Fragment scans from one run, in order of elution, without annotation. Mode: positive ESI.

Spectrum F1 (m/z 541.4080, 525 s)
strong (>30%): 250.250 441.320 504.475 522.483 541.403
medium (5-30%): 98.063 175.133 193.066 223.145 281.255 282.279 283.284 293.229 329.190 397.288 399.300 538.417 539.428

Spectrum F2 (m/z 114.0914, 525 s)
strong (>30%): 114.091
medium (5-30%): 97.066

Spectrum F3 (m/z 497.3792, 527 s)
strong (>30%): 397.292 497.382
medium (5-30%): 129.055 184.072 191.180 221.193 225.180 296.812 309.120 337.209 355.282 398.297 405.245 433.325 436.356 451.357 479.345 479.408

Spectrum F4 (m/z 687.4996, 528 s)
strong (>30%): 587.410 687.500
medium (5-30%): 117.093 175.136 291.217 545.399 546.395 588.419 589.421 655.467 685.487
weak (<5%): 129.090 200.125 233.171 241.107 285.130 429.078 684.456

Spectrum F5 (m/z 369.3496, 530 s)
strong (>30%): 369.348
medium (5-30%): 96.085 107.089 109.104 132.079 135.112 159.115 161.137 169.105 187.152 233.072 247.233 285.023 299.063 349.266 351.178 355.068 367.333

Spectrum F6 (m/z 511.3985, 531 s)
strong (>30%): 142.939 511.402
medium (5-30%): 99.044 99.081 124.082 158.112 175.136 197.190 206.983 207.125 211.134 225.183 231.063 236.234 303.897 393.226 433.342 483.344

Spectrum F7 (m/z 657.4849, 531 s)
strong (>30%): 657.490
medium (5-30%): 87.046 117.089 137.131 195.103 654.524
weak (<5%): 117.018 125.134 173.117 175.141 204.142 233.171 236.155 263.208 297.221 339.294 463.388 603.535

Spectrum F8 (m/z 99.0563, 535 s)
strong (>30%): 99.055
medium (5-30%): 99.546

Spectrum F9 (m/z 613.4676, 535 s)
strong (>30%): 613.465
weak (<5%): 121.067 141.164 144.983 173.156 175.129 197.117 199.143 199.182 203.130 204.157 269.218 273.186 293.702 297.273 335.246 573.404 610.495

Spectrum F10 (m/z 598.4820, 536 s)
strong (>30%): 109.104 115.113 117.093 124.086 173.153 281.249 598.489
medium (5-30%): 171.138 175.135 233.174 273.186 282.243 292.217 334.275 350.282 364.291 580.940 596.458

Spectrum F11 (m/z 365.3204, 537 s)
strong (>30%): 365.316
medium (5-30%): 87.044 89.061 99.048 157.103 161.127 170.106 193.201 195.135 197.132 201.165 221.233 225.168 247.073 251.044 327.119 350.357 363.307

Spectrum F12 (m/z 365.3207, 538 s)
strong (>30%): 365.319
medium (5-30%): 98.989 149.096 151.099 153.090 157.101 158.101 173.132 176.148 197.132 213.161 239.180 251.168 255.199 279.266 281.179 305.270 363.222

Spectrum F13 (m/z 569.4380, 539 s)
strong (>30%): 569.436
medium (5-30%): 264.273 269.250 552.498
weak (<5%): 153.090 162.143 175.117 175.133 199.165 235.182 267.203 283.293 291.222 367.268 383.366 511.265 553.490 561.370

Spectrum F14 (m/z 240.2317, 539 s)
strong (>30%): 240.235
medium (5-30%): 123.078 163.110 177.161 181.122

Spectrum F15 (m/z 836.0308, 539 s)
strong (>30%): 227.200 807.998 836.033
medium (5-30%): 101.093 113.059 117.095 229.143 241.143 255.235 269.246 336.234 447.297 543.955 563.371 675.985 795.529 833.596 833.685

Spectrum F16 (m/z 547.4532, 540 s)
strong (>30%): 171.139 172.138
medium (5-30%): 99.041 111.121 131.977 133.082 157.122 174.147 178.087 178.116 207.105 283.274 293.166 293.195 315.293 523.358 544.396 545.406

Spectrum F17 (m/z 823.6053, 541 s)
strong (>30%): 227.202
medium (5-30%): 117.090 171.139 199.172 228.206 233.173 251.192 255.235 283.261 284.272 291.213 796.540 822.020 823.606
weak (<5%): 157.123 173.152 281.249 359.280

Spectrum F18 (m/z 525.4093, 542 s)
strong (>30%): 525.410
medium (5-30%): 236.241 307.164 508.478 509.471 523.412
weak (<5%): 163.114 189.176 217.193 224.236 237.236 241.215 264.275 286.241 307.199 478.467 510.483 523.502

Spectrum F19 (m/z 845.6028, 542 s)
strong (>30%): 808.000 845.595
medium (5-30%): 99.080 117.090 175.137 291.221 543.966 675.978 843.657
weak (<5%): 176.134 177.110 245.945 246.915 250.143 339.949 359.951 563.964 841.653

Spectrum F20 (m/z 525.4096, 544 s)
strong (>30%): 236.236 264.272 508.472 509.465 525.407
medium (5-30%): 101.060 124.090 162.136 221.029 237.235 249.172 250.257 257.256 272.262 313.268 439.267 487.462 490.454

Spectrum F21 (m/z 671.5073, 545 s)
strong (>30%): 671.506
medium (5-30%): 89.062 668.557
weak (<5%): 99.080 99.118 101.099 117.089 121.036 133.082 157.124 233.176 341.016 354.935 360.034 397.222 621.415 623.324 651.533

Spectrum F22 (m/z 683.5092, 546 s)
strong (>30%): 117.093 233.181 473.346 515.359 683.513
medium (5-30%): 87.042 123.081 159.127 175.137 231.171 291.214 299.064 349.336 516.373 517.361 597.448 597.942 651.491

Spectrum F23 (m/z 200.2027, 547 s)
strong (>30%): 200.201
medium (5-30%): 123.083 183.106

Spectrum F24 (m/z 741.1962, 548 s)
strong (>30%): 299.062 359.029 429.087 503.108
medium (5-30%): 221.088 225.041 239.095 281.050 300.060 301.059 355.069 356.071 360.031 415.038 430.087 431.085 504.104 505.114

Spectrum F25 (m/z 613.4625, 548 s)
strong (>30%): 471.361 513.381 613.465
medium (5-30%): 101.096 117.091 134.088 165.091 177.160 198.096 203.123 223.163 242.118 279.230 295.270 316.284 514.394 563.069 611.504

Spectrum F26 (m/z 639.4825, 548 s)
strong (>30%): 471.330 472.333 639.480
medium (5-30%): 117.093 131.106 198.078 206.987 365.257 429.316 430.316 553.396 607.444 613.671 637.471
weak (<5%): 177.115 281.186 367.285 622.467

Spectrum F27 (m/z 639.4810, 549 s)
strong (>30%): 429.318 471.331 639.489
medium (5-30%): 115.079 117.094 137.105 165.130 169.046 175.129 177.110 219.220 309.186 323.255 391.197 430.328 472.338 473.337 637.486

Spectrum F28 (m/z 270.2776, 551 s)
strong (>30%): 270.276
medium (5-30%): 81.068 90.056 233.152 235.146 240.232

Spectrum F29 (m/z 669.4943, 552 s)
strong (>30%): 669.496
medium (5-30%): 111.122 115.077 115.114 117.091 142.167 174.155 175.138 176.141 207.091 208.123 213.151 233.172 273.208 299.231 407.338 430.081 501.344

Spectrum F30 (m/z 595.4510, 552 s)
strong (>30%): 175.130 203.125 427.300 595.459
medium (5-30%): 142.944 145.086 175.184 233.163 235.201 255.246 284.785 299.065 373.098 385.297 386.292 411.350 474.304 498.436

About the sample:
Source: Homo sapiens
Mass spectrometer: maXis
Study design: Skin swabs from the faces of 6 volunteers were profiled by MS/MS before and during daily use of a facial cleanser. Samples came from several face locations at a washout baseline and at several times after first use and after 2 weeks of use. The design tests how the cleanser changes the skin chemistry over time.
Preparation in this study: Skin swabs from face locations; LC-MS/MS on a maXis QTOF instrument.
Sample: time: day 14, 88 hours after use; material: facial skin swab; treatment: Colgate facial cleanser
Dataset: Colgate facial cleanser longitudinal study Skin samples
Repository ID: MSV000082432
